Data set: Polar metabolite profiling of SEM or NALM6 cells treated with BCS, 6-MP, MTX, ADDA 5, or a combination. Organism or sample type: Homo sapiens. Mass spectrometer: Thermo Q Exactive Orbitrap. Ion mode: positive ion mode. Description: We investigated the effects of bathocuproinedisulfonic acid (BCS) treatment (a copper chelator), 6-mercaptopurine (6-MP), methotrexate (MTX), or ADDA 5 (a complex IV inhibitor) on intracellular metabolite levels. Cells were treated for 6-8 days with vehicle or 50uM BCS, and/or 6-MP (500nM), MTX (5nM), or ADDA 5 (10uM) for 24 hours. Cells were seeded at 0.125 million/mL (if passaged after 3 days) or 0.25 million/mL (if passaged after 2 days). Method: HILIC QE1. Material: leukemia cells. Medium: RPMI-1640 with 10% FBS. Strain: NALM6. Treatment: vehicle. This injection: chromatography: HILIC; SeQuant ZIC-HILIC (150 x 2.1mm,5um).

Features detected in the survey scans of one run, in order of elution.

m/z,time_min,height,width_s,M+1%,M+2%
523.997,14.26,4.8e4,71,-,-
110.071,14.26,4.5e4,62,-,-
621.318,14.26,4.3e4,10,-,-
219.174,14.26,4.1e4,44,-,-
154.044,14.26,4.0e4,31,-,-
330.336,14.26,3.9e4,48,-,-
178.061,14.26,3.6e4,51,-,-
364.023,14.26,3.0e4,18,-,-
288.195,14.26,3.0e4,26,-,-
100.063,14.28,7.2e5,8,-,-
76.039,14.28,2.7e5,26,-,-
72.068,14.28,1.9e5,7,-,-
103.086,14.28,4.4e4,28,-,-
709.934,14.31,8.6e4,13,-,-
338.341,14.31,3.2e4,43,-,-
162.066,14.31,3.1e4,36,-,-
518.256,14.34,3.6e5,54,34,-
188.175,14.34,3.2e5,74,11,-
438.221,14.34,2.1e5,34,-,-
367.094,14.34,8.8e4,16,-,-
358.367,14.34,8.6e4,43,-,-
305.141,14.34,7.6e4,46,-,-
709.790,14.34,6.6e4,23,-,-
722.509,14.34,6.2e4,11,-,-
548.228,14.34,4.9e4,139,-,-
462.361,14.34,4.4e4,20,-,-
313.118,14.34,4.3e4,43,-,-
260.185,14.34,4.2e4,16,-,-
163.075,14.34,3.7e4,23,-,-
121.076,14.34,3.4e4,41,-,-
255.100,14.34,3.4e4,33,-,-
268.104,14.34,3.3e4,16,-,-
152.107,14.34,3.0e4,18,-,-
102.128,14.37,1.9e5,31,-,-
98.096,14.37,5.2e4,28,-,-
101.071,14.39,5.3e5,15,-,-
83.060,14.39,5.1e5,8,-,-
88.076,14.39,4.7e5,33,-,-
176.139,14.39,2.1e5,33,-,-
374.362,14.39,4.1e4,48,-,-
112.087,14.39,4.1e4,39,-,-
85.040,14.45,2.1e5,10,-,-
79.021,14.45,1.5e5,74,-,-
72.068,14.45,1.4e5,21,-,-
85.076,14.45,9.1e4,43,-,-
111.066,14.45,4.2e4,15,-,-
100.082,14.45,4.1e4,36,-,-
122.084,14.45,4.0e4,7,-,-
314.196,14.45,3.5e4,13,-,-
252.163,14.45,3.5e4,10,-,-
182.009,14.45,3.4e4,15,-,-
242.065,14.45,3.2e4,30,-,-
118.079,14.48,1.2e5,10,-,-
112.112,14.48,9.3e4,25,-,-
129.138,14.48,8.4e4,11,-,-
566.016,14.48,4.0e4,13,-,-
156.077,14.50,4.4e5,167,7,-
159.076,14.50,8.4e4,33,-,-
153.090,14.50,5.1e4,31,-,-
173.092,14.50,5.1e4,33,-,-
221.055,14.50,5.1e4,131,-,-
537.191,14.50,5.1e4,43,-,-
179.045,14.50,5.0e4,90,-,-
197.092,14.50,4.3e4,69,-,-
190.034,14.50,4.0e4,23,-,-
216.195,14.50,3.9e4,34,-,-
171.047,14.50,3.5e4,39,-,-
178.071,14.50,3.4e4,13,-,-
230.066,14.50,3.4e4,15,-,-
244.088,14.50,3.1e4,10,-,-
403.118,14.50,3.1e4,31,-,-
180.102,14.50,3.0e4,20,-,-
680.479,14.50,3.0e4,23,-,-
124.123,14.56,6.9e4,31,-,-
168.946,14.56,3.1e4,30,-,-
96.044,14.59,4.8e4,62,-,-
280.983,14.59,3.3e4,16,-,-
100.063,14.61,4.6e5,11,-,-
302.244,14.64,8.3e4,31,-,-
180.109,14.64,4.4e4,36,-,-
87.092,14.64,3.7e4,25,-,-
99.074,14.67,5.1e4,39,-,-
174.998,14.67,3.8e4,82,-,-
120.065,14.69,2.8e5,33,-,-
72.081,14.69,2.3e5,33,-,-
100.112,14.69,1.8e5,33,-,-
115.123,14.69,1.5e5,31,-,-
135.101,14.69,1.4e5,38,-,-
104.070,14.69,1.3e5,38,-,-
117.113,14.69,7.9e4,33,-,-
96.081,14.69,5.8e4,43,-,-
119.039,14.69,4.7e4,31,-,-
157.170,14.69,4.6e4,49,-,-
168.029,14.69,4.0e4,74,-,-
159.168,14.69,3.8e4,23,-,-
127.061,14.69,3.6e4,18,-,-
72.044,14.69,3.3e4,84,-,-
327.139,14.72,1.3e5,44,-,-
355.154,14.72,8.0e4,54,-,-
436.222,14.72,7.2e4,125,-,-
